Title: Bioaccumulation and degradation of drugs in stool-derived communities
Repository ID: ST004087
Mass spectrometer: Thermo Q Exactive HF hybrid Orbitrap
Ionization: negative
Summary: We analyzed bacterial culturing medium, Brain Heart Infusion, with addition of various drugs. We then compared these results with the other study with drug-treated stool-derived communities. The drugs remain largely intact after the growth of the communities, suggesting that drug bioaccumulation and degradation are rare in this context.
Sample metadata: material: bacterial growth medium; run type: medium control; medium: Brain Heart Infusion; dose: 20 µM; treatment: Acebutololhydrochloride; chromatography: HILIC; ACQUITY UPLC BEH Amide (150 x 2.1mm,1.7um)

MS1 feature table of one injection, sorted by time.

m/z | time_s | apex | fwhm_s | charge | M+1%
328.094 | 136 | 8.0e5 | 1 | - | -
299.102 | 136 | 6.5e5 | 2 | - | -
160.850 | 136 | 5.9e5 | 2 | - | -
362.185 | 136 | 5.4e5 | 3 | - | -
231.098 | 136 | 5.3e5 | 5 | - | -
170.056 | 136 | 5.3e5 | 2 | - | -
334.178 | 136 | 4.7e5 | 3 | 1 | 28
370.154 | 136 | 4.6e5 | 3 | 1 | 23
152.002 | 136 | 3.8e5 | 2 | - | -
320.102 | 136 | 3.6e5 | 2 | - | -
423.181 | 136 | 3.2e5 | 4 | - | -
228.037 | 136 | 3.2e5 | 3 | - | -
449.181 | 136 | 2.9e5 | 5 | - | -
212.056 | 136 | 2.9e5 | 5 | - | -
221.033 | 136 | 2.8e5 | 2 | - | -
309.109 | 136 | 2.3e5 | 2 | - | -
115.039 | 136 | 2.1e5 | 5 | - | -
162.256 | 136 | 1.5e5 | 3 | - | -
117.018 | 136 | 1.5e6 | 12 | - | -
207.836 | 136 | 1.5e6 | 1 | - | -
286.141 | 136 | 1.4e6 | 2 | - | -
405.155 | 136 | 1.3e6 | 1 | - | -
369.178 | 136 | 1.3e6 | 2 | - | -
245.114 | 136 | 1.2e6 | 2 | - | -
182.031 | 136 | 1.1e6 | 5 | - | -
252.057 | 136 | 1.1e6 | 2 | - | -
217.030 | 136 | 8.1e5 | 5 | - | -
366.180 | 136 | 7.3e5 | 2 | - | -
160.835 | 136 | 6.9e5 | 5 | - | -
527.192 | 136 | 6.1e5 | 1 | - | -
247.049 | 136 | 6.0e5 | 1 | - | -
167.001 | 136 | 6.0e5 | 2 | - | -
215.067 | 136 | 5.9e5 | 2 | - | -
316.151 | 136 | 5.1e5 | 5 | - | -
164.874 | 136 | 5.0e5 | 2 | - | -
209.834 | 136 | 4.9e5 | 1 | - | -
231.932 | 136 | 4.7e5 | 1 | - | -
164.002 | 136 | 3.8e5 | 2 | - | -
125.872 | 136 | 3.7e5 | 2 | - | -
442.231 | 136 | 3.6e5 | 2 | - | -
462.246 | 136 | 3.6e5 | 2 | - | -
322.117 | 136 | 3.6e5 | 1 | - | -
239.044 | 136 | 3.5e5 | 2 | - | -
132.867 | 136 | 3.3e5 | 7 | - | -
491.215 | 136 | 3.3e5 | 2 | - | -
221.903 | 136 | 3.2e5 | 2 | - | -
257.114 | 136 | 3.1e5 | 2 | - | -
183.082 | 136 | 2.9e5 | 6 | - | -
112.040 | 136 | 2.5e5 | 2 | - | -
134.864 | 136 | 2.3e5 | 6 | - | -
160.854 | 136 | 2.2e5 | 4 | - | -
245.078 | 136 | 2.1e5 | 3 | - | -
368.142 | 136 | 2.0e5 | 2 | - | -
360.178 | 136 | 2.0e5 | 5 | - | -
301.151 | 136 | 1.6e5 | 2 | - | -
285.001 | 136 | 1.5e5 | 3 | - | -
213.088 | 136 | 1.5e5 | 5 | - | -
216.036 | 136 | 1.5e5 | 4 | - | -
199.108 | 136 | 1.4e5 | 2 | - | -
457.163 | 136 | 4.6e5 | 2 | - | -
466.231 | 136 | 4.3e5 | 2 | - | -
102.019 | 136 | 1.6e5 | 4 | - | -
105.018 | 136 | 1.5e5 | 3 | - | -
196.072 | 137 | 3.4e5 | 5 | - | -
95.807 | 137 | 3.4e5 | 2 | - | -
415.202 | 137 | 2.8e5 | 5 | - | -
95.809 | 137 | 2.5e5 | 2 | - | -
127.050 | 137 | 2.3e5 | 2 | - | -
467.192 | 137 | 1.3e6 | 2 | 1 | 22
445.129 | 137 | 1.3e6 | 1 | - | -
406.118 | 137 | 1.1e6 | 1 | - | -
238.004 | 137 | 9.8e5 | 2 | - | -
279.012 | 137 | 8.0e5 | 2 | - | -
184.072 | 137 | 7.9e5 | 4 | - | -
120.927 | 137 | 6.5e5 | 4 | - | -
316.140 | 137 | 6.3e5 | 2 | - | -
360.977 | 137 | 4.7e5 | 2 | - | -
551.320 | 137 | 4.2e5 | 5 | 1 | 46
303.167 | 137 | 3.7e5 | 3 | - | -
240.002 | 137 | 3.4e5 | 2 | - | -
208.114 | 137 | 3.4e5 | 2 | - | -
116.050 | 137 | 3.1e5 | 1 | - | -
316.020 | 137 | 3.1e5 | 1 | - | -
362.974 | 137 | 2.5e5 | 1 | - | -
249.088 | 137 | 2.4e5 | 2 | - | -
236.104 | 137 | 2.2e5 | 2 | - | -
241.038 | 138 | 7.2e5 | 3 | - | -
454.967 | 138 | 6.1e5 | 2 | - | -
490.079 | 138 | 5.4e5 | 2 | - | -
165.068 | 138 | 4.8e5 | 2 | - | -
210.077 | 138 | 4.2e5 | 2 | - | -
405.927 | 138 | 3.3e5 | 2 | - | -
451.068 | 138 | 2.9e5 | 2 | - | -
310.002 | 138 | 2.4e5 | 2 | - | -
325.000 | 138 | 2.3e5 | 2 | - | -
62.008 | 138 | 2.3e5 | 2 | - | -
62.009 | 138 | 2.0e5 | 2 | - | -
407.925 | 138 | 1.7e5 | 2 | - | -
489.888 | 138 | 1.5e5 | 2 | - | -
417.226 | 138 | 9.0e5 | 2 | 1 | 23
288.084 | 138 | 4.1e5 | 3 | - | -
238.131 | 138 | 3.5e5 | 2 | - | -
535.030 | 138 | 3.4e5 | 2 | - | -
538.929 | 138 | 2.1e5 | 2 | - | -
543.190 | 138 | 1.9e5 | 3 | - | -
551.153 | 138 | 1.9e5 | 2 | - | -
292.076 | 138 | 1.5e5 | 2 | - | -
375.108 | 138 | 1.4e5 | 2 | - | -
291.146 | 138 | 1.2e6 | 3 | 1 | 15
131.090 | 138 | 8.5e5 | 1 | - | -
499.918 | 138 | 7.3e5 | 2 | 1 | 13
242.078 | 138 | 5.2e5 | 3 | - | -
257.162 | 138 | 4.0e5 | 3 | - | -
583.879 | 138 | 3.7e5 | 2 | - | -
667.841 | 138 | 2.0e5 | 2 | - | -
342.178 | 138 | 1.9e5 | 3 | - | -
363.179 | 139 | 1.2e6 | 2 | - | -
397.246 | 139 | 6.3e5 | 5 | 1 | 25
431.230 | 139 | 5.8e5 | 3 | 1 | 23
383.242 | 139 | 4.6e5 | 1 | - | -
410.170 | 139 | 4.0e5 | 3 | 1 | 18
333.123 | 139 | 3.9e5 | 2 | - | -
337.152 | 139 | 3.5e5 | 2 | - | -
370.815 | 139 | 3.0e5 | 4 | - | -
214.919 | 139 | 3.0e5 | 3 | - | -
257.068 | 139 | 1.8e5 | 2 | - | -
153.032 | 139 | 1.8e5 | 4 | - | -
211.062 | 139 | 1.6e5 | 2 | - | -
384.840 | 139 | 1.5e5 | 2 | - | -
266.126 | 139 | 1.5e5 | 2 | - | -
261.125 | 139 | 1.5e6 | 3 | - | -
291.099 | 139 | 1.3e6 | 2 | 1 | 15
464.805 | 139 | 1.3e6 | 2 | 1 | 7
299.138 | 139 | 9.4e5 | 2 | - | -
548.767 | 139 | 8.6e5 | 2 | - | -
247.112 | 139 | 7.5e5 | 2 | 1 | 14
197.066 | 139 | 7.0e5 | 5 | - | -
425.205 | 139 | 7.0e5 | 2 | 1 | 28
381.972 | 139 | 7.0e5 | 2 | - | -
298.010 | 139 | 6.1e5 | 2 | - | -
409.184 | 139 | 5.4e5 | 2 | - | -
632.728 | 139 | 4.7e5 | 2 | - | -
465.933 | 139 | 3.2e5 | 2 | - | -
549.895 | 139 | 2.8e5 | 2 | - | -
375.060 | 139 | 2.6e5 | 2 | - | -
439.220 | 139 | 2.5e5 | 3 | - | -
633.857 | 139 | 2.5e5 | 2 | - | -
634.726 | 139 | 2.4e5 | 2 | - | -
716.690 | 139 | 2.2e5 | 2 | - | -
300.135 | 139 | 2.1e5 | 3 | - | -
279.084 | 139 | 2.0e5 | 2 | - | -
454.777 | 139 | 2.0e5 | 3 | - | -
288.851 | 139 | 2.0e5 | 4 | - | -
345.086 | 139 | 2.0e5 | 3 | - | -
372.812 | 139 | 1.9e5 | 4 | - | -
456.774 | 139 | 1.7e5 | 3 | - | -
717.818 | 139 | 1.6e5 | 2 | - | -
538.738 | 139 | 1.6e5 | 3 | - | -
384.155 | 139 | 1.5e5 | 3 | - | -
200.067 | 140 | 5.4e5 | 3 | - | -
550.765 | 140 | 4.4e5 | 2 | - | -
170.057 | 140 | 3.4e5 | 3 | - | -
468.148 | 140 | 2.7e5 | 3 | - | -
176.092 | 140 | 2.6e5 | 3 | - | -
131.084 | 140 | 2.2e5 | 3 | - | -
243.062 | 140 | 6.0e5 | 3 | 1 | 16
429.218 | 140 | 5.2e5 | 3 | 1 | 18
224.115 | 140 | 3.9e5 | 2 | - | -
113.024 | 140 | 2.6e5 | 3 | - | -
211.082 | 140 | 1.6e5 | 3 | - | -
318.157 | 141 | 1.3e6 | 2 | - | -
332.165 | 141 | 5.8e5 | 3 | 1 | 15
364.163 | 141 | 4.1e5 | 2 | - | -
196.947 | 141 | 2.8e5 | 4 | - | -
181.073 | 141 | 1.5e5 | 2 | - | -
141.066 | 141 | 1.4e5 | 3 | - | -
310.151 | 141 | 1.1e6 | 2 | 1 | 15
311.102 | 141 | 1.0e6 | 3 | 1 | 16
119.034 | 141 | 9.7e5 | 3 | - | -
293.151 | 141 | 8.1e5 | 4 | 1 | 16
333.178 | 141 | 5.7e5 | 2 | - | -
287.173 | 141 | 4.5e5 | 2 | - | -
395.063 | 141 | 1.5e5 | 3 | - | -
616.245 | 141 | 1.5e5 | 3 | - | -
498.203 | 141 | 1.4e5 | 3 | - | -
237.099 | 141 | 3.5e5 | 2 | - | -
389.194 | 141 | 1.9e5 | 4 | - | -
428.251 | 141 | 1.4e5 | 3 | - | -
228.088 | 141 | 1.3e5 | 2 | - | -
301.073 | 141 | 1.3e5 | 2 | - | -
357.215 | 142 | 6.2e5 | 3 | 1 | 18
185.045 | 142 | 4.6e5 | 2 | - | -
210.124 | 142 | 3.7e5 | 2 | - | -
228.137 | 142 | 2.4e5 | 3 | - | -
263.117 | 142 | 2.1e5 | 2 | - | -
265.989 | 142 | 1.3e6 | 2 | - | -
229.083 | 142 | 7.3e5 | 3 | - | -
190.928 | 142 | 6.7e5 | 10 | - | -
360.131 | 142 | 6.6e5 | 2 | - | -
210.088 | 142 | 6.2e5 | 2 | - | -
336.170 | 142 | 6.1e5 | 2 | - | -
364.188 | 142 | 5.4e5 | 3 | 1 | 30
267.986 | 142 | 4.7e5 | 2 | - | -
360.099 | 142 | 3.7e5 | 2 | - | -
362.176 | 142 | 3.5e5 | 2 | - | -
180.899 | 142 | 3.2e5 | 2 | - | -
194.012 | 142 | 2.4e5 | 2 | - | -
454.268 | 142 | 2.3e5 | 3 | - | -
279.099 | 142 | 2.1e5 | 2 | - | -
260.071 | 142 | 1.9e5 | 3 | - | -
123.056 | 142 | 1.9e5 | 2 | - | -
323.149 | 142 | 1.8e5 | 3 | - | -
218.103 | 142 | 1.8e5 | 3 | - | -
359.979 | 142 | 1.7e5 | 3 | - | -
424.122 | 142 | 1.7e5 | 2 | - | -
231.992 | 142 | 1.6e5 | 2 | - | -
136.076 | 142 | 1.6e5 | 2 | - | -
421.222 | 142 | 1.6e5 | 2 | - | -
346.162 | 142 | 1.6e5 | 3 | - | -
94.980 | 142 | 1.4e5 | 2 | - | -
232.119 | 142 | 1.4e5 | 3 | - | -
113.024 | 143 | 1.3e6 | 3 | 1 | 8
527.247 | 143 | 1.2e6 | 2 | 1 | 23
266.088 | 143 | 9.6e5 | 2 | - | -
256.059 | 143 | 8.9e5 | 2 | - | -
143.034 | 143 | 8.4e5 | 3 | - | -
254.067 | 143 | 8.0e5 | 2 | 1 | 15
71.013 | 143 | 7.9e5 | 3 | - | -
101.024 | 143 | 6.5e5 | 4 | - | -
361.107 | 143 | 6.3e5 | 2 | 1 | 17
189.040 | 143 | 6.1e5 | 2 | - | -
201.088 | 143 | 5.3e5 | 2 | - | -
480.257 | 143 | 5.3e5 | 2 | 1 | 20
448.231 | 143 | 5.2e5 | 2 | - | -
348.160 | 143 | 4.8e5 | 3 | 1 | 20
377.194 | 143 | 4.7e5 | 2 | - | -
406.105 | 143 | 4.6e5 | 3 | - | -
61.987 | 143 | 4.4e5 | 3 | - | -
401.241 | 143 | 4.4e5 | 2 | - | -
537.305 | 143 | 4.0e5 | 2 | - | -
146.938 | 143 | 3.9e5 | 7 | - | -
356.138 | 143 | 3.8e5 | 2 | - | -
128.071 | 143 | 3.7e5 | 3 | - | -
491.194 | 143 | 3.7e5 | 2 | 1 | 23
272.125 | 143 | 3.7e5 | 3 | - | -
275.089 | 143 | 3.6e5 | 3 | - | -
334.178 | 143 | 3.5e5 | 2 | - | -
172.061 | 143 | 3.3e5 | 3 | - | -
220.082 | 143 | 3.3e5 | 3 | - | -
371.230 | 143 | 3.2e5 | 3 | - | -
258.056 | 143 | 3.1e5 | 2 | - | -
149.045 | 143 | 2.9e5 | 3 | - | -
274.023 | 143 | 2.8e5 | 2 | - | -
284.071 | 143 | 2.8e5 | 2 | - | -
389.182 | 143 | 2.7e5 | 2 | - | -
317.021 | 143 | 2.4e5 | 2 | - | -
385.246 | 143 | 2.4e5 | 2 | - | -
94.994 | 143 | 2.3e5 | 4 | - | -
286.141 | 143 | 2.2e5 | 3 | - | -
242.052 | 143 | 2.2e5 | 2 | - | -
231.098 | 143 | 2.1e5 | 3 | - | -
338.167 | 143 | 1.9e5 | 2 | - | -
240.099 | 143 | 1.8e5 | 2 | - | -
492.256 | 143 | 1.7e5 | 2 | - | -
399.189 | 143 | 1.7e5 | 3 | - | -
390.152 | 143 | 1.7e5 | 2 | - | -
461.241 | 143 | 1.6e5 | 3 | 1 | 47
477.283 | 143 | 1.6e5 | 2 | - | -
289.141 | 143 | 1.6e5 | 2 | - | -
687.421 | 143 | 1.5e5 | 3 | - | -
415.257 | 143 | 1.5e5 | 3 | - | -
140.985 | 143 | 1.3e5 | 3 | - | -
136.909 | 143 | 1.3e5 | 2 | - | -
362.136 | 143 | 1.3e5 | 2 | - | -
275.010 | 143 | 1.3e5 | 3 | - | -
296.099 | 143 | 9.2e5 | 2 | 1 | 12
201.124 | 143 | 5.6e5 | 2 | - | -
545.283 | 143 | 5.6e5 | 3 | 1 | 32
366.046 | 143 | 5.5e5 | 2 | - | -
350.172 | 143 | 4.1e5 | 2 | 1 | 19
354.126 | 143 | 3.2e5 | 2 | - | -
313.114 | 143 | 3.1e5 | 6 | - | -
395.167 | 143 | 2.8e5 | 2 | - | -
501.305 | 143 | 2.8e5 | 2 | - | -
427.256 | 143 | 2.3e5 | 3 | - | -
615.315 | 143 | 2.2e5 | 2 | - | -
235.072 | 143 | 2.1e5 | 2 | - | -
74.024 | 143 | 2.1e5 | 3 | - | -
243.146 | 143 | 2.0e5 | 2 | - | -
174.077 | 143 | 1.9e5 | 3 | - | -
429.272 | 143 | 1.8e5 | 3 | - | -
174.040 | 143 | 1.2e6 | 3 | - | -
551.284 | 143 | 8.9e5 | 3 | 1 | 26
279.135 | 143 | 7.9e5 | 3 | 1 | 18
356.183 | 143 | 7.5e5 | 3 | 1 | 22
364.128 | 143 | 5.5e5 | 3 | - | -
241.094 | 143 | 5.3e5 | 4 | - | -
399.164 | 143 | 4.3e5 | 2 | - | -
273.088 | 143 | 4.0e5 | 2 | - | -
283.069 | 143 | 4.0e5 | 3 | - | -
387.150 | 143 | 3.7e5 | 2 | 1 | 19
324.193 | 143 | 3.5e5 | 3 | - | -
453.236 | 143 | 3.0e5 | 3 | - | -
211.072 | 143 | 2.4e5 | 3 | - | -
147.066 | 143 | 1.9e5 | 8 | - | -
366.125 | 143 | 1.7e5 | 3 | - | -
159.029 | 143 | 1.6e5 | 2 | - | -
152.048 | 143 | 1.6e5 | 2 | - | -
445.169 | 143 | 1.4e5 | 1 | - | -
188.056 | 144 | 9.4e5 | 6 | - | -
393.200 | 144 | 7.4e5 | 2 | - | -
119.010 | 144 | 6.7e5 | 4 | - | -
119.057 | 144 | 6.3e5 | 3 | - | -
819.428 | 144 | 4.5e5 | 3 | 1 | 59
367.154 | 144 | 3.3e5 | 2 | - | -
298.177 | 144 | 2.7e5 | 5 | - | -
440.252 | 144 | 2.3e5 | 5 | - | -
264.055 | 144 | 2.2e5 | 3 | - | -
514.325 | 144 | 2.2e5 | 3 | - | -
420.235 | 144 | 1.5e5 | 2 | - | -
102.055 | 144 | 1.5e5 | 2 | - | -
534.297 | 144 | 4.2e5 | 2 | - | -
137.986 | 144 | 2.3e5 | 4 | - | -
525.305 | 144 | 2.2e5 | 2 | - | -
119.029 | 144 | 2.1e5 | 6 | - | -
272.137 | 144 | 1.5e5 | 2 | - | -
400.170 | 145 | 1.5e6 | 2 | 1 | 17
573.362 | 145 | 1.2e6 | 2 | 1 | 27
502.325 | 145 | 9.2e5 | 2 | 1 | 24
226.131 | 145 | 6.8e5 | 2 | - | -
633.326 | 145 | 4.2e5 | 4 | 1 | 39
335.183 | 145 | 3.9e5 | 2 | - | -
417.199 | 145 | 3.6e5 | 2 | - | -
368.120 | 145 | 2.3e5 | 4 | - | -
253.119 | 145 | 1.6e5 | 4 | - | -
71.544 | 145 | 1.4e5 | 3 | - | -
120.038 | 145 | 1.3e6 | 3 | - | -
310.078 | 145 | 9.3e5 | 3 | 1 | 11
157.061 | 145 | 3.2e5 | 4 | - | -
329.134 | 145 | 1.8e5 | 3 | - | -
100.003 | 145 | 1.7e5 | 4 | - | -
728.346 | 146 | 8.2e5 | 2 | 1 | 36
219.044 | 146 | 7.7e5 | 3 | - | -
202.072 | 146 | 5.3e5 | 4 | - | -
447.246 | 146 | 2.5e5 | 2 | - | -
349.173 | 146 | 1.9e5 | 3 | - | -
374.087 | 146 | 1.8e5 | 2 | - | -
337.126 | 146 | 1.6e5 | 4 | - | -
387.225 | 146 | 1.1e6 | 2 | 1 | 16
116.034 | 146 | 9.7e5 | 2 | - | -
146.045 | 146 | 8.9e5 | 2 | - | -
293.974 | 146 | 6.8e5 | 3 | - | -
98.024 | 146 | 4.2e5 | 3 | - | -
241.083 | 146 | 4.2e5 | 3 | - | -
370.136 | 146 | 3.0e5 | 3 | - | -
193.073 | 146 | 2.9e5 | 2 | - | -
516.250 | 146 | 2.8e5 | 2 | 1 | 28
513.304 | 146 | 2.6e5 | 2 | - | -
399.108 | 146 | 2.5e5 | 2 | - | -
232.082 | 146 | 2.1e5 | 3 | - | -
74.024 | 146 | 2.0e5 | 2 | - | -
326.109 | 146 | 1.9e5 | 3 | - | -
126.055 | 146 | 1.7e5 | 2 | - | -
836.433 | 146 | 1.6e5 | 3 | - | -
184.061 | 146 | 1.6e5 | 4 | - | -
373.173 | 146 | 1.6e5 | 3 | - | -
484.278 | 146 | 1.5e5 | 3 | - | -
608.343 | 146 | 1.5e5 | 2 | - | -
423.202 | 146 | 1.4e5 | 3 | - | -
413.241 | 146 | 1.4e5 | 7 | - | -
232.005 | 146 | 1.3e5 | 2 | - | -
369.215 | 146 | 1.3e5 | 6 | - | -
448.230 | 147 | 8.3e5 | 2 | 1 | 22
277.119 | 147 | 7.5e5 | 3 | 1 | 17
301.141 | 147 | 7.5e5 | 2 | 1 | 11
355.162 | 147 | 6.8e5 | 2 | - | -
176.002 | 147 | 5.0e5 | 3 | - | -
369.178 | 147 | 3.8e5 | 4 | 1 | 18
343.199 | 147 | 3.8e5 | 4 | - | -
335.073 | 147 | 3.7e5 | 2 | - | -
274.120 | 147 | 3.7e5 | 2 | - | -
351.060 | 147 | 3.2e5 | 2 | - | -
274.093 | 147 | 3.2e5 | 3 | - | -
201.088 | 147 | 3.2e5 | 4 | - | -
201.051 | 147 | 3.1e5 | 6 | - | -
471.282 | 147 | 3.1e5 | 2 | - | -
156.093 | 147 | 3.0e5 | 3 | - | -
397.020 | 147 | 2.9e5 | 2 | - | -
237.099 | 147 | 2.7e5 | 2 | - | -
273.088 | 147 | 2.6e5 | 2 | - | -
273.109 | 147 | 2.5e5 | 3 | - | -
157.025 | 147 | 2.4e5 | 2 | - | -
345.130 | 147 | 2.3e5 | 3 | - | -
272.125 | 147 | 2.3e5 | 2 | - | -
185.093 | 147 | 2.2e5 | 2 | - | -
243.099 | 147 | 2.2e5 | 2 | - | -
158.045 | 147 | 2.2e5 | 3 | - | -
294.083 | 147 | 2.0e5 | 2 | - | -
287.968 | 147 | 2.0e5 | 2 | - | -
284.045 | 147 | 1.9e5 | 3 | - | -
